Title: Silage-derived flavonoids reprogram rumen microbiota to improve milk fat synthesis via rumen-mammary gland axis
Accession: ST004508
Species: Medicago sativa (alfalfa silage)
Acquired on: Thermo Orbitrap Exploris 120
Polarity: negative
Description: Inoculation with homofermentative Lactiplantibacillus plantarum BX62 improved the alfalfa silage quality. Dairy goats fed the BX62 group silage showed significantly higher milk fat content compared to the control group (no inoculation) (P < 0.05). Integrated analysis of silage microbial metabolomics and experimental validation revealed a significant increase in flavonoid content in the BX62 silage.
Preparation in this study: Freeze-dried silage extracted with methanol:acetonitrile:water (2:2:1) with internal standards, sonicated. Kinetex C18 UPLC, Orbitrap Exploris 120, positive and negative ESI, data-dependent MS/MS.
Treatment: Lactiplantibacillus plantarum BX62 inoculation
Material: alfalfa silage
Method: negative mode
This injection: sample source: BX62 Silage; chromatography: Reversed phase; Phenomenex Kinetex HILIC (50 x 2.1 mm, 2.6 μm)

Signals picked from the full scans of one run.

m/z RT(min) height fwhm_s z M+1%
593.432 5.56 1.4e6 3 1 43
569.298 5.56 1.2e6 13 - -
702.578 5.56 9.8e5 12 1 56
479.222 5.57 1.0e6 3 1 40
728.474 5.58 8.2e6 6 1 51
968.220 5.58 3.9e6 3 1 82
943.200 5.59 5.6e6 3 1 68
941.201 5.59 4.7e6 3 1 94
1034.671 5.60 7.4e6 4 1 64
862.678 5.60 6.5e6 4 1 53
894.682 5.60 5.3e6 3 1 56
319.240 5.60 4.1e6 3 1 22
686.428 5.60 2.8e6 4 1 44
668.417 5.60 2.4e6 4 1 41
90.723 5.60 1.6e6 5 - -
585.257 5.60 1.5e6 9 1 24
383.188 5.61 3.8e6 3 1 30
567.534 5.61 2.1e6 3 1 34
372.302 5.61 1.3e6 3 1 21
730.479 5.61 1.2e6 7 - -
609.272 5.62 5.3e6 9 1 38
583.314 5.62 2.7e6 14 1 34
859.521 5.62 1.6e6 16 1 58
551.284 5.62 1.2e6 8 - -
665.354 5.62 1.0e6 9 1 39
719.362 5.62 5.6e6 13 1 41
139.006 5.62 1.2e6 26 - -
625.458 5.64 1.4e6 5 1 38
511.354 5.64 1.5e6 4 1 32
556.286 5.65 1.8e6 15 - -
229.047 5.65 1.6e6 46 - -
572.479 5.65 1.5e6 4 1 43
593.432 5.65 1.5e6 4 1 39
395.224 5.66 7.7e6 2 1 30
1020.656 5.66 1.2e6 5 1 54
402.300 5.66 6.0e6 4 1 30
438.276 5.66 4.3e6 3 1 27
465.295 5.66 2.5e6 4 1 27
502.225 5.66 1.7e6 4 1 39
714.576 5.66 1.2e6 4 1 50
609.391 5.67 7.4e6 3 1 39
555.282 5.67 6.3e6 15 - -
629.334 5.67 5.7e6 12 1 35
515.263 5.67 4.4e6 9 1 34
847.485 5.67 4.3e6 13 1 49
452.276 5.67 3.5e6 16 - -
831.490 5.67 3.3e6 18 1 49
613.458 5.67 3.0e6 4 1 42
657.365 5.67 2.1e6 11 1 34
623.287 5.67 2.0e6 10 1 36
279.126 5.67 1.9e6 9 - -
640.477 5.67 1.6e6 8 1 45
375.302 5.67 1.2e6 5 1 23
636.410 5.68 1.9e6 3 1 42
813.434 5.68 1.5e6 15 - -
785.404 5.69 3.5e6 19 1 54
339.325 5.69 1.9e6 5 1 25
745.287 5.69 1.2e6 12 1 42
633.435 5.69 2.0e6 4 1 42
528.291 5.70 1.9e6 8 1 19
161.913 5.70 1.5e6 15 - -
809.494 5.71 2.5e6 4 1 48
836.512 5.71 1.5e6 3 - -
527.287 5.72 7.9e6 8 - -
655.350 5.72 5.1e6 11 1 38
327.253 5.73 1.1e6 7 1 20
879.398 5.73 1.7e6 16 1 44
200.858 5.76 3.4e6 12 - -
258.900 5.76 1.3e6 13 - -
467.292 5.78 1.5e6 4 1 32
711.494 5.79 5.9e6 10 - -
297.279 5.79 5.3e6 5 1 21
160.973 5.79 4.5e6 20 - -
102.932 5.79 3.4e6 20 - -
431.315 5.79 2.5e6 5 1 34
659.463 5.79 2.0e6 9 1 44
494.311 5.79 1.9e6 5 1 31
99.925 5.79 1.6e6 22 - -
588.446 5.79 1.6e6 4 1 31
98.939 5.80 6.4e6 20 - -
715.525 5.80 6.2e6 9 1 38
671.464 5.80 5.5e6 9 1 45
611.406 5.80 4.7e6 6 1 38
695.463 5.80 4.4e6 8 - -
699.494 5.80 3.0e6 7 - -
688.497 5.80 2.5e6 10 1 30
669.447 5.80 2.1e6 8 - -
340.202 5.80 1.9e6 9 - -
561.427 5.80 1.8e6 5 1 43
76.165 5.80 1.2e6 5 - -
638.425 5.80 1.2e6 6 1 45
693.447 5.80 2.8e6 10 1 42
683.463 5.80 1.9e6 11 - -
136.891 5.81 4.8e6 8 - -
135.894 5.81 1.7e6 9 - -
635.451 5.82 4.8e6 7 1 44
525.451 5.82 1.8e6 7 1 40
696.466 5.82 1.8e6 10 - -
649.458 5.82 1.8e6 8 1 48
473.281 5.82 1.5e6 9 1 31
158.967 5.83 1.3e6 13 - -
100.929 5.83 1.1e6 12 - -
588.474 5.84 6.4e6 6 1 35
615.493 5.84 4.2e6 7 1 40
117.928 5.84 3.2e6 21 - -
112.985 5.85 1.3e6 16 - -
103.003 5.86 3.5e6 9 - -
1027.508 5.86 2.4e6 2 1 65
673.504 5.86 1.4e6 10 1 53
253.034 5.87 3.7e6 11 1 13
216.853 5.88 3.1e6 4 - -
719.362 5.88 2.6e6 4 1 45
390.300 5.88 2.4e6 2 1 27
478.292 5.88 2.1e6 10 1 30
417.201 5.88 1.6e6 4 2 53
114.934 5.88 1.5e6 21 - -
424.284 5.88 1.4e6 2 - -
368.315 5.88 1.2e6 2 - -
543.461 5.88 1.2e6 3 - -
402.300 5.88 1.2e6 2 - -
253.216 5.88 1.2e6 4 - -
269.130 5.88 1.1e6 2 - -
477.393 5.88 1.1e6 5 1 38
272.882 5.88 1.1e6 2 - -
327.289 5.88 1.1e6 3 - -
376.284 5.88 1.1e6 2 - -
418.208 5.88 9.8e5 4 2 54
293.211 5.88 7.2e6 4 1 21
194.905 5.88 7.0e6 2 - -
281.248 5.88 6.1e6 5 1 20
243.196 5.88 2.6e6 3 - -
269.211 5.88 2.5e6 3 1 18
257.211 5.88 2.0e6 3 - -
577.482 5.88 1.6e6 3 1 38
444.311 5.88 1.6e6 3 - -
339.325 5.88 1.6e6 5 1 24
575.466 5.88 1.3e6 3 1 34
557.456 5.88 1.1e6 3 1 40
195.905 5.88 1.1e6 2 - -
553.425 5.89 1.8e6 5 1 48
926.408 5.89 9.8e5 8 - -
160.935 5.90 1.8e6 3 - -
712.479 5.90 7.0e6 8 1 37
300.261 5.90 4.9e6 4 1 11
491.256 5.90 2.9e6 4 2 46
476.250 5.90 1.2e6 4 2 52
677.352 5.90 1.1e6 5 1 35
564.267 5.90 9.9e5 4 2 71
591.260 5.91 2.8e6 5 1 41
311.294 5.91 1.2e6 5 1 23
809.393 5.91 1.1e6 4 1 49
313.237 5.92 1.0e6 5 - -
612.519 5.93 2.0e6 9 1 40
